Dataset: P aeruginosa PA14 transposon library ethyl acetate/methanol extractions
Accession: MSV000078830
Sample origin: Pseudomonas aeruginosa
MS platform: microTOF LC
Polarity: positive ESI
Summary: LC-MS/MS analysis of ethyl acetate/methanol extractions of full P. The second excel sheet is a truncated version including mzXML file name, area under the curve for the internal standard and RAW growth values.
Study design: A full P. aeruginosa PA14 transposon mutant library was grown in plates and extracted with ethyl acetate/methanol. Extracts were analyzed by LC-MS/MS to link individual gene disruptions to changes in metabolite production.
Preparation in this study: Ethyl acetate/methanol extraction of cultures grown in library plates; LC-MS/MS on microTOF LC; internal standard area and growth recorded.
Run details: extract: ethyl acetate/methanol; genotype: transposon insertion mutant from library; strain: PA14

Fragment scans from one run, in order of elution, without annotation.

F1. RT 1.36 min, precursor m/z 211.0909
(120.984,6)
(167.075,9)
(168.068,70)
(169.072,10)
(179.056,6)
(181.075,6)
(183.095,29)
(184.089,8)
(184.972,8)
(188.894,5)
(196.064,44)
(197.074,7)
(201.801,5)
(211.088,100)

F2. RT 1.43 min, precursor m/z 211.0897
(68.050,7)
(70.063,7)
(133.078,8)
(136.043,7)
(138.132,8)
(152.953,8)
(168.068,66)
(169.074,16)
(181.087,7)
(183.091,27)
(184.098,18)
(196.063,23)
(197.081,12)
(211.087,100)

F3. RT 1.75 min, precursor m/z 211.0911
(118.050,13)
(129.057,11)
(133.976,8)
(141.054,8)
(155.144,10)
(168.069,100)
(169.072,13)
(171.053,9)
(182.094,9)
(183.091,29)
(194.124,11)
(196.061,38)
(197.070,22)
(198.078,9)

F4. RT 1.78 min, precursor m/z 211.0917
(70.063,5)
(116.972,7)
(138.125,6)
(140.036,6)
(167.018,5)
(167.076,7)
(168.069,100)
(169.070,13)
(179.065,14)
(183.097,38)
(183.174,7)
(186.057,5)
(196.066,44)
(197.069,18)

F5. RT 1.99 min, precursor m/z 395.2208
(70.064,12)
(110.071,59)
(155.094,60)
(199.108,12)
(203.096,9)
(217.118,35)
(221.111,22)
(249.098,63)
(266.126,100)
(322.171,14)
(328.143,10)
(345.168,18)
(348.203,10)
(363.178,14)

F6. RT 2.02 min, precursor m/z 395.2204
(70.066,18)
(86.093,20)
(110.072,100)
(155.092,46)
(217.125,17)
(221.107,15)
(235.117,16)
(245.115,14)
(248.115,19)
(266.120,52)
(314.174,17)
(328.148,13)
(345.164,17)
(363.179,13)

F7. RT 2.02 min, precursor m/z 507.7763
(181.101,25)
(191.080,36)
(208.101,24)
(217.119,100)
(218.124,31)
(266.127,59)
(314.179,73)
(315.171,25)
(327.153,27)
(328.186,37)
(346.151,27)
(363.176,29)
(474.208,44)
(491.233,29)

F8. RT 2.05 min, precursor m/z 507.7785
(70.064,21)
(110.069,13)
(181.099,16)
(208.111,12)
(217.119,100)
(235.119,18)
(237.118,15)
(266.123,24)
(314.174,63)
(345.163,18)
(346.154,17)
(363.174,29)
(474.212,17)
(491.232,13)

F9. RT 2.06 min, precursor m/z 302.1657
(70.064,34)
(72.079,31)
(84.041,18)
(119.049,13)
(130.052,68)
(136.076,36)
(147.074,34)
(169.135,100)
(197.128,15)
(199.111,15)
(227.106,25)
(233.129,68)
(237.150,13)
(244.140,25)

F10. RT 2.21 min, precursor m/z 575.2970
(120.082,17)
(195.115,17)
(213.122,12)
(216.101,13)
(217.133,62)
(226.120,33)
(234.114,13)
(245.127,53)
(314.139,19)
(323.172,15)
(331.162,82)
(428.214,100)
(429.214,22)
(575.293,23)

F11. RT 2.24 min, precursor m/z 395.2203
(70.063,19)
(110.073,16)
(155.095,87)
(167.085,15)
(183.152,28)
(217.114,55)
(229.156,60)
(248.112,13)
(249.095,25)
(266.125,100)
(300.142,16)
(302.171,17)
(328.137,18)
(352.135,20)

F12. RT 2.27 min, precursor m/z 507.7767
(155.093,12)
(181.101,14)
(191.088,17)
(199.112,12)
(217.120,100)
(235.117,37)
(237.122,15)
(246.122,12)
(266.130,38)
(300.147,13)
(314.173,32)
(346.151,25)
(363.176,28)
(474.209,47)

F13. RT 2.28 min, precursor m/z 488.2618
(70.063,22)
(120.081,17)
(147.076,21)
(211.152,10)
(217.134,72)
(218.141,13)
(227.105,7)
(233.133,19)
(244.131,100)
(245.126,30)
(246.128,8)
(253.123,7)
(261.119,13)
(341.182,82)

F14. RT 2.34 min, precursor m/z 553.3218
(167.084,22)
(183.145,12)
(211.148,25)
(212.106,24)
(213.094,18)
(229.156,100)
(230.118,38)
(244.128,63)
(307.175,10)
(309.147,21)
(325.189,15)
(326.180,11)
(343.195,11)
(440.243,19)

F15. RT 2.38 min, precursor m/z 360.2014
(70.063,25)
(138.140,10)
(183.148,14)
(211.087,10)
(213.129,15)
(217.140,15)
(225.117,11)
(229.154,100)
(230.153,14)
(231.166,9)
(263.149,15)
(270.097,10)
(313.183,10)
(319.122,9)

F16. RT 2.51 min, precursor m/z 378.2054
(86.095,48)
(87.054,25)
(115.055,29)
(125.070,19)
(157.061,43)
(167.083,47)
(184.110,30)
(195.073,22)
(201.123,32)
(203.069,33)
(212.102,76)
(229.154,100)
(263.140,19)
(309.148,49)

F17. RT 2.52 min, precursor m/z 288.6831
(70.063,24)
(93.045,12)
(110.070,100)
(111.065,8)
(116.070,42)
(122.066,8)
(123.110,9)
(131.049,8)
(178.133,80)
(179.136,14)
(206.131,16)
(223.156,85)
(251.153,38)
(252.154,13)

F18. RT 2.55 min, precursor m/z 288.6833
(70.067,7)
(86.089,5)
(95.059,18)
(108.056,4)
(110.072,100)
(116.073,24)
(136.043,5)
(138.063,9)
(178.136,64)
(179.144,7)
(206.132,10)
(223.155,80)
(224.158,13)
(251.149,28)

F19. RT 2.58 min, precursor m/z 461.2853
(70.063,12)
(98.056,5)
(166.092,5)
(169.132,52)
(195.113,5)
(197.127,16)
(263.140,100)
(264.142,20)
(270.149,5)
(284.112,5)
(360.192,54)
(361.196,15)
(364.219,27)
(395.128,6)

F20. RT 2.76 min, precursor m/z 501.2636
(70.068,10)
(136.082,16)
(155.084,10)
(183.149,15)
(213.086,11)
(217.140,44)
(229.095,11)
(230.114,100)
(240.167,11)
(245.131,22)
(252.135,12)
(261.122,24)
(301.197,16)
(337.219,14)

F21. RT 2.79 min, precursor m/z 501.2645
(70.063,35)
(127.086,16)
(136.071,23)
(155.083,38)
(183.148,44)
(184.075,18)
(213.089,32)
(229.098,50)
(230.116,100)
(240.170,18)
(252.138,16)
(261.124,21)
(337.228,30)
(365.213,22)

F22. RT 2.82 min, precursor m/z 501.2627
(70.063,26)
(120.081,26)
(133.063,29)
(136.075,52)
(155.081,35)
(183.152,36)
(204.125,23)
(230.115,100)
(231.121,25)
(252.134,36)
(261.126,26)
(337.228,48)
(365.208,25)
(408.197,24)

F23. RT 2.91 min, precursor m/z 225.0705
(152.048,17)
(158.987,7)
(170.055,7)
(171.046,9)
(178.038,7)
(179.062,100)
(179.799,7)
(180.061,28)
(184.063,16)
(203.943,6)
(207.057,35)
(208.060,7)
(209.063,6)
(225.067,41)

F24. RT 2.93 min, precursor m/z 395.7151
(70.066,19)
(107.045,15)
(120.082,66)
(136.075,56)
(155.078,21)
(217.132,100)
(229.151,23)
(233.129,23)
(245.127,48)
(261.126,34)
(273.129,13)
(291.160,11)
(303.147,16)
(371.206,15)

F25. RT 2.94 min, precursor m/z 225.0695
(120.046,6)
(152.047,13)
(153.040,5)
(156.976,5)
(158.995,5)
(170.055,6)
(171.062,9)
(174.977,8)
(179.061,100)
(180.065,10)
(197.066,16)
(207.053,39)
(208.060,14)
(212.060,6)

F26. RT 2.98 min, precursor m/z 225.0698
(116.050,6)
(128.053,9)
(130.044,6)
(152.051,9)
(153.040,7)
(178.068,5)
(179.060,100)
(180.064,20)
(181.081,11)
(182.080,5)
(207.054,39)
(208.060,13)
(209.063,6)
(225.067,29)

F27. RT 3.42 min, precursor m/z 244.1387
(156.082,10)
(158.059,26)
(159.068,19)
(160.074,11)
(162.051,9)
(170.063,11)
(172.077,11)
(184.077,100)
(185.083,34)
(186.053,21)
(188.069,14)
(202.082,10)
(212.105,31)
(244.142,38)

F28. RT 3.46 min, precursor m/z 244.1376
(116.050,19)
(130.069,24)
(158.061,45)
(159.065,43)
(160.079,18)
(162.055,28)
(172.078,21)
(173.071,15)
(175.071,17)
(184.075,100)
(185.081,31)
(186.061,56)
(202.084,22)
(242.161,17)

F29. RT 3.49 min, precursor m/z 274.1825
(157.104,11)
(159.066,49)
(162.055,10)
(172.072,15)
(174.065,11)
(175.065,57)
(185.085,9)
(186.058,12)
(188.069,23)
(202.094,14)
(247.092,11)
(258.144,10)
(272.201,40)
(274.184,100)

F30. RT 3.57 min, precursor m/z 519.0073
(156.170,10)
(162.047,10)
(229.077,10)
(258.146,20)
(260.164,100)
(260.252,10)
(261.175,12)
(331.155,10)
(356.093,12)
(386.974,11)
(425.819,9)
(429.074,10)
(466.206,11)
(507.488,13)

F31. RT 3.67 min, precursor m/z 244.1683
(130.060,8)
(158.056,13)
(159.068,50)
(160.067,7)
(172.077,20)
(175.064,28)
(178.000,7)
(184.076,22)
(186.055,29)
(187.055,10)
(189.087,7)
(200.086,8)
(242.155,17)
(244.170,100)

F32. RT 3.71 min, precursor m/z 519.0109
(149.138,8)
(159.076,7)
(186.092,6)
(213.129,6)
(258.156,17)
(260.165,100)
(261.168,11)
(274.180,10)
(281.112,5)
(291.160,6)
(296.152,5)
(367.074,5)
(427.834,5)
(433.946,5)

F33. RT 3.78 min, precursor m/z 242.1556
(159.069,100)
(160.086,9)
(162.047,10)
(168.084,10)
(172.078,28)
(173.079,10)
(174.076,9)
(175.060,17)
(184.076,31)
(185.081,23)
(186.051,26)
(207.075,13)
(227.075,10)
(242.155,25)

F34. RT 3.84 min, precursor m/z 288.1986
(158.061,7)
(159.070,22)
(162.054,10)
(172.074,9)
(174.053,5)
(175.063,18)
(176.071,7)
(184.075,15)
(186.062,10)
(188.073,12)
(198.093,11)
(202.085,4)
(286.182,44)
(288.198,100)

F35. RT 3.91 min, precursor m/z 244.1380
(84.047,3)
(146.062,6)
(159.066,11)
(173.082,3)
(174.053,6)
(175.063,14)
(186.055,100)
(187.061,21)
(188.068,9)
(200.070,8)
(201.076,16)
(202.087,8)
(244.138,44)

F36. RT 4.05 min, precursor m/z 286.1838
(144.044,12)
(158.062,13)
(159.069,100)
(162.055,24)
(172.075,29)
(175.063,34)
(176.068,14)
(183.067,21)
(184.075,39)
(185.080,14)
(188.071,19)
(198.093,33)
(226.126,16)
(286.182,90)

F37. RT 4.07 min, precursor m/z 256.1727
(132.043,14)
(146.062,14)
(158.056,15)
(159.069,47)
(172.078,47)
(173.085,23)
(175.064,46)
(176.063,15)
(184.075,54)
(185.089,20)
(186.062,100)
(188.069,20)
(198.097,20)
(200.076,31)

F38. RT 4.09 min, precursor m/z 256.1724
(146.057,30)
(159.070,100)
(160.078,14)
(168.080,13)
(172.075,33)
(174.058,14)
(175.063,47)
(184.076,51)
(185.081,31)
(186.056,56)
(188.076,13)
(198.087,13)
(199.100,16)
(256.173,79)

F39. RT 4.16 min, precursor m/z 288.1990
(146.059,9)
(159.068,50)
(160.073,7)
(162.056,10)
(172.077,12)
(175.064,21)
(183.069,5)
(184.076,20)
(185.085,6)
(186.086,13)
(188.073,10)
(198.093,16)
(286.182,45)
(288.196,100)

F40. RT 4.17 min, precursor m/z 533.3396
(171.009,4)
(175.062,4)
(256.151,4)
(260.165,32)
(261.167,8)
(270.181,5)
(271.193,5)
(272.201,19)
(273.200,8)
(274.183,100)
(275.184,17)
(326.877,6)
(340.088,5)
(474.472,4)

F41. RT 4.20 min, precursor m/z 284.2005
(146.058,23)
(158.061,27)
(159.069,50)
(162.058,20)
(172.074,34)
(174.055,19)
(175.064,20)
(183.070,19)
(184.076,86)
(185.085,30)
(186.060,29)
(198.092,100)
(199.101,24)
(240.134,19)

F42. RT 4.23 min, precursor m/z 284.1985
(158.060,31)
(159.068,66)
(162.057,44)
(172.077,50)
(175.063,35)
(183.067,24)
(184.077,89)
(185.085,24)
(186.055,37)
(198.092,100)
(202.088,21)
(212.109,26)
(226.126,19)
(284.202,51)

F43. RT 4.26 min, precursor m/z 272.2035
(130.066,3)
(146.060,3)
(147.064,3)
(159.068,44)
(160.072,6)
(172.076,19)
(173.081,5)
(175.063,23)
(184.075,26)
(185.082,16)
(186.084,6)
(188.072,7)
(270.187,39)
(272.202,100)

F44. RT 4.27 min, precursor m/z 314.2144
(110.971,9)
(146.062,13)
(156.067,10)
(159.071,14)
(160.073,23)
(162.054,13)
(172.073,28)
(175.063,20)
(184.072,13)
(185.085,11)
(188.073,17)
(216.098,10)
(227.094,9)
(314.211,100)

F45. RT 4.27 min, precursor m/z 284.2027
(158.061,22)
(159.066,100)
(160.075,17)
(162.058,18)
(172.079,23)
(174.055,20)
(175.064,22)
(176.070,17)
(183.069,16)
(184.075,76)
(185.079,26)
(186.065,16)
(198.090,92)
(226.121,18)

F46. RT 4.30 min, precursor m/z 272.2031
(146.059,4)
(147.067,3)
(159.069,41)
(160.073,7)
(168.080,4)
(172.076,21)
(173.081,5)
(175.063,20)
(184.076,26)
(185.082,16)
(186.086,8)
(188.072,8)
(270.186,33)
(272.203,100)

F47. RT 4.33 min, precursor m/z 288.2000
(158.061,10)
(159.069,46)
(160.073,8)
(162.054,13)
(172.076,13)
(175.062,18)
(183.069,13)
(184.076,32)
(185.081,9)
(186.084,11)
(198.092,33)
(199.094,9)
(286.183,61)
(288.197,100)

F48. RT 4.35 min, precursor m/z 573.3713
(162.051,4)
(286.179,100)
(287.188,16)
(288.198,14)
(289.199,5)

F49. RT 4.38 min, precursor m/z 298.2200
(159.069,41)
(160.068,6)
(172.077,23)
(173.085,6)
(176.073,5)
(183.063,4)
(184.074,21)
(185.080,5)
(198.090,6)
(210.097,5)
(212.104,5)
(216.107,4)
(296.201,12)
(298.218,100)

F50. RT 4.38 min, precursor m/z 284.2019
(158.058,28)
(159.068,79)
(162.055,20)
(172.075,41)
(174.053,30)
(175.065,66)
(183.069,22)
(184.076,100)
(185.081,36)
(186.058,91)
(188.069,30)
(198.093,71)
(200.074,21)
(284.200,93)

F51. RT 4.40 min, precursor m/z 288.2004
(146.059,2)
(147.067,3)
(158.061,2)
(159.069,21)
(160.073,2)
(162.054,5)
(172.076,4)
(173.078,2)
(175.064,14)
(176.069,4)
(186.088,7)
(188.070,4)
(286.186,5)
(288.198,100)

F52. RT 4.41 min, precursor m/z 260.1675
(107.051,2)
(146.063,6)
(147.070,2)
(162.055,2)
(172.080,2)
(174.059,3)
(175.066,24)
(176.071,7)
(186.055,11)
(187.059,3)
(188.072,4)
(234.941,2)
(258.151,6)
(260.168,100)

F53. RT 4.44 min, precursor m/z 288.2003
(146.061,2)
(147.069,3)
(158.060,2)
(159.068,19)
(160.071,2)
(162.055,6)
(172.077,6)
(175.064,15)
(176.067,2)
(186.086,6)
(188.072,4)
(270.185,2)
(286.190,4)
(288.198,100)

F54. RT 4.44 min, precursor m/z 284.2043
(146.062,13)
(147.072,11)
(159.069,61)
(162.055,9)
(168.079,8)
(172.077,24)
(175.060,58)
(184.075,34)
(185.082,29)
(186.060,48)
(188.069,13)
(198.092,26)
(202.082,12)
(284.201,100)

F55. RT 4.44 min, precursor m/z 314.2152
(159.069,44)
(160.065,10)
(162.051,12)
(172.076,26)
(175.064,13)
(176.070,8)
(183.070,9)
(184.076,22)
(188.071,14)
(216.101,11)
(245.104,10)
(296.205,8)
(312.194,10)
(314.212,100)

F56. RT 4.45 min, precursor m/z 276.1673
(146.059,5)
(147.067,10)
(160.071,4)
(175.064,52)
(176.066,7)
(188.072,13)
(273.204,15)
(274.184,100)
(276.171,3)

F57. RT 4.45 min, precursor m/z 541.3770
(270.186,28)
(272.203,100)
(273.201,15)

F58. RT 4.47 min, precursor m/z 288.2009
(144.044,1)
(158.060,3)
(159.069,34)
(160.072,3)
(162.056,10)
(172.077,8)
(173.083,2)
(175.063,7)
(186.091,11)
(187.094,2)
(188.071,2)
(270.186,2)
(286.193,1)
(288.199,100)

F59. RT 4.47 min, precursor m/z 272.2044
(146.063,5)
(147.067,10)
(159.068,30)
(160.072,6)
(168.083,2)
(172.076,13)
(173.080,6)
(175.062,31)
(184.077,9)
(185.082,5)
(186.063,9)
(188.072,21)
(270.188,14)
(272.201,100)

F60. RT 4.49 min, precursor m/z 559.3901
(159.075,5)
(185.085,4)
(270.191,21)
(271.188,8)
(272.202,17)
(273.206,5)
(274.185,5)
(284.252,4)
(286.211,7)
(288.194,100)
(289.200,24)
(299.209,5)
(300.213,5)
(437.738,6)

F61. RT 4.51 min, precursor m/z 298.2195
(145.055,3)
(146.056,3)
(158.063,2)
(159.068,34)
(160.073,9)
(172.076,36)
(173.082,12)
(176.067,3)
(183.068,3)
(184.077,8)
(185.080,4)
(198.094,2)
(296.201,7)
(298.217,100)

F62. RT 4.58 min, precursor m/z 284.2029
(146.061,18)
(147.068,19)
(159.067,18)
(172.077,29)
(174.057,32)
(175.063,100)
(184.077,41)
(185.086,30)
(186.055,83)
(188.074,12)
(198.091,9)
(200.068,11)
(202.087,17)
(284.202,68)

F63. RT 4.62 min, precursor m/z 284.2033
(146.060,21)
(159.065,22)
(172.074,18)
(174.057,15)
(175.064,76)
(176.069,10)
(184.077,37)
(185.085,20)
(186.055,100)
(188.070,30)
(198.090,14)
(200.077,13)
(202.088,16)
(284.202,78)

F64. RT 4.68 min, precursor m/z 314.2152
(158.059,8)
(159.069,29)
(160.070,7)
(172.075,24)
(173.081,6)
(174.059,7)
(175.063,17)
(176.069,11)
(184.075,9)
(186.087,8)
(188.071,13)
(198.092,12)
(296.205,7)
(314.214,100)

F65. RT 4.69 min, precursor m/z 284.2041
(146.063,11)
(159.069,43)
(160.073,9)
(168.082,7)
(172.076,23)
(174.055,7)
(175.063,43)
(184.076,37)
(185.084,31)
(186.057,78)
(188.071,16)
(200.078,6)
(202.086,8)
(284.201,100)

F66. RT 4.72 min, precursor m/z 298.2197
(159.070,53)
(160.072,19)
(172.076,50)
(173.081,13)
(175.067,12)
(184.076,19)
(185.083,8)
(186.086,10)
(188.069,6)
(198.091,9)
(210.095,16)
(212.106,6)
(296.200,53)
(298.218,100)

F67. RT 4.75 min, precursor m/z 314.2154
(146.059,8)
(159.069,14)
(172.075,4)
(173.078,5)
(174.055,8)
(175.062,30)
(176.070,6)
(184.076,9)
(188.073,15)
(196.077,7)
(198.093,5)
(212.113,6)
(312.232,8)
(314.212,100)

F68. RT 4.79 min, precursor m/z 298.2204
(146.057,6)
(158.065,4)
(159.068,53)
(172.076,25)
(173.072,6)
(175.060,14)
(183.070,5)
(184.076,29)
(185.086,10)
(186.089,12)
(188.064,5)
(198.087,7)
(296.195,9)
(298.217,100)

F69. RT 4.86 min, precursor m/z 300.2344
(159.069,21)
(160.073,4)
(172.076,11)
(173.080,4)
(175.068,2)
(184.075,10)
(185.084,7)
(186.085,3)
(198.092,2)
(214.126,2)
(298.218,45)
(300.234,100)

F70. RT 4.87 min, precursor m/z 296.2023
(154.066,11)
(159.067,56)
(160.077,8)
(161.132,11)
(168.080,32)
(172.074,37)
(183.068,13)
(184.077,100)
(185.082,64)
(186.090,23)
(198.093,12)
(210.087,13)
(213.939,11)
(258.738,11)

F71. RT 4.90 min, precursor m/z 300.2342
(146.058,2)
(159.069,25)
(160.070,3)
(168.083,2)
(172.076,10)
(173.078,4)
(175.067,3)
(184.075,20)
(185.083,9)
(186.085,2)
(188.071,2)
(198.088,2)
(298.218,42)
(300.234,100)

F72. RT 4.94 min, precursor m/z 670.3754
(100.987,24)
(139.070,22)
(153.130,27)
(185.016,20)
(245.030,20)
(263.124,34)
(287.124,43)
(290.171,22)
(315.102,100)
(329.145,21)
(381.264,75)
(401.221,21)
(527.319,49)
(537.214,45)

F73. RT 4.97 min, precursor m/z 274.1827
(110.060,7)
(120.046,7)
(146.062,12)
(147.067,6)
(158.998,7)
(172.086,6)
(174.060,6)
(175.063,67)
(177.066,7)
(186.054,10)
(188.070,12)
(256.181,7)
(272.201,20)
(274.184,100)

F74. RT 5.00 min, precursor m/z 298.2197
(158.057,2)
(159.069,26)
(160.076,2)
(168.080,7)
(172.077,16)
(173.085,4)
(184.077,33)
(185.082,23)
(186.089,6)
(187.090,2)
(198.095,2)
(199.096,2)
(242.147,1)
(298.217,100)

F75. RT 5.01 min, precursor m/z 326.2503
(146.056,5)
(159.066,21)
(160.076,7)
(172.075,47)
(173.084,23)
(184.075,20)
(185.083,13)
(186.094,4)
(190.033,8)
(198.091,16)
(210.088,5)
(226.125,5)
(324.230,30)
(326.248,100)

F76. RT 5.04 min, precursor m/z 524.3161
(85.032,23)
(154.138,20)
(211.129,100)
(219.069,14)
(221.036,15)
(221.111,15)
(239.121,24)
(263.043,24)
(287.171,15)
(349.138,15)
(357.191,90)
(381.261,94)
(415.231,20)
(433.255,15)

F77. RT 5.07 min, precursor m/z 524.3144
(81.065,17)
(211.129,91)
(221.102,17)
(227.094,22)
(241.116,18)
(245.106,27)
(263.113,16)
(305.133,21)
(355.143,26)
(357.194,85)
(379.241,33)
(381.264,100)
(397.229,20)
(409.188,25)

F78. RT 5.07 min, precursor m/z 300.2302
(159.069,16)
(160.065,4)
(172.076,12)
(173.085,7)
(175.061,10)
(176.063,5)
(184.074,18)
(186.054,8)
(188.068,5)
(198.078,4)
(202.081,4)
(244.982,3)
(298.213,24)
(300.230,100)

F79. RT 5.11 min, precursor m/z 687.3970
(149.808,9)
(225.142,14)
(245.042,16)
(259.128,9)
(310.182,15)
(315.107,67)
(357.180,17)
(395.282,60)
(396.285,28)
(470.979,11)
(494.405,9)
(517.265,12)
(541.328,45)
(687.392,100)

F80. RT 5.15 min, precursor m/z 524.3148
(102.969,21)
(154.130,24)
(158.995,40)
(169.046,20)
(171.132,27)
(191.020,27)
(211.132,85)
(233.108,24)
(269.109,39)
(305.126,62)
(357.185,45)
(381.261,100)
(410.169,21)
(433.243,28)

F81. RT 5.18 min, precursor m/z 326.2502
(159.070,13)
(160.073,4)
(172.076,29)
(173.081,6)
(174.085,2)
(183.066,2)
(184.074,11)
(185.085,8)
(186.093,3)
(198.092,8)
(199.101,3)
(200.110,4)
(324.234,34)
(326.249,100)

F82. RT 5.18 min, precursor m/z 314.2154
(146.061,8)
(174.054,13)
(175.064,58)
(176.063,20)
(184.072,7)
(186.049,13)
(188.071,53)
(189.051,11)
(202.093,11)
(209.086,9)
(227.094,12)
(245.105,37)
(263.124,8)
(314.216,100)

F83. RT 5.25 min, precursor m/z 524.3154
(153.127,12)
(169.039,11)
(187.063,13)
(203.089,12)
(211.128,43)
(263.046,14)
(290.161,18)
(299.110,13)
(301.138,11)
(357.184,61)
(373.221,14)
(381.260,100)
(391.179,12)
(411.203,10)

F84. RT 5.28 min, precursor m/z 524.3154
(171.136,33)
(185.014,21)
(203.021,22)
(211.131,56)
(245.035,18)
(287.117,28)
(305.130,32)
(331.148,18)
(349.164,22)
(357.189,97)
(381.259,100)
(409.171,29)
(415.236,33)
(433.250,29)

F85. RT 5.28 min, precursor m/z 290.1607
(130.073,5)
(133.056,6)
(147.070,6)
(155.041,3)
(174.051,4)
(175.062,31)
(188.067,7)
(207.050,4)
(216.089,4)
(227.094,8)
(245.109,12)
(263.110,10)
(281.123,5)
(288.196,100)

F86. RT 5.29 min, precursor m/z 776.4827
(85.029,40)
(129.054,18)
(135.115,24)
(263.124,24)
(305.129,40)
(329.135,25)
(378.252,27)
(409.166,23)
(415.233,27)
(451.275,29)
(543.280,93)
(544.291,19)
(561.294,100)
(562.295,34)

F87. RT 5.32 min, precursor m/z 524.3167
(97.099,13)
(131.056,16)
(153.123,32)
(154.130,24)
(183.088,12)
(185.013,12)
(187.050,12)
(211.130,62)
(221.036,21)
(287.129,18)
(329.132,25)
(357.189,47)
(381.258,100)
(423.275,12)

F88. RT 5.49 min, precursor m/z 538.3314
(153.128,26)
(185.151,18)
(203.025,27)
(211.132,66)
(225.145,29)
(245.098,24)
(259.123,23)
(263.041,61)
(340.317,26)
(357.187,45)
(371.207,48)
(395.276,100)
(411.245,18)
(429.250,34)

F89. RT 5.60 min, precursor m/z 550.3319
(158.995,34)
(169.051,18)
(181.161,38)
(185.012,20)
(199.169,28)
(207.023,22)
(211.130,96)
(245.035,39)
(263.055,32)
(271.125,27)
(305.121,35)
(315.155,19)
(357.190,79)
(407.274,100)

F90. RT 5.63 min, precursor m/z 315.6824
(83.086,34)
(146.059,89)
(147.067,28)
(148.035,26)
(149.138,28)
(154.954,30)
(163.112,35)
(174.056,73)
(175.064,66)
(178.205,35)
(186.056,82)
(188.069,100)
(193.034,34)
(198.106,30)

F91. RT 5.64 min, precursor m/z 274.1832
(146.049,25)
(147.063,35)
(159.067,27)
(172.082,50)
(175.065,100)
(176.067,45)
(187.059,25)
(188.072,39)
(189.075,47)
(202.082,21)
(250.965,35)
(256.131,28)
(264.180,25)
(272.190,25)
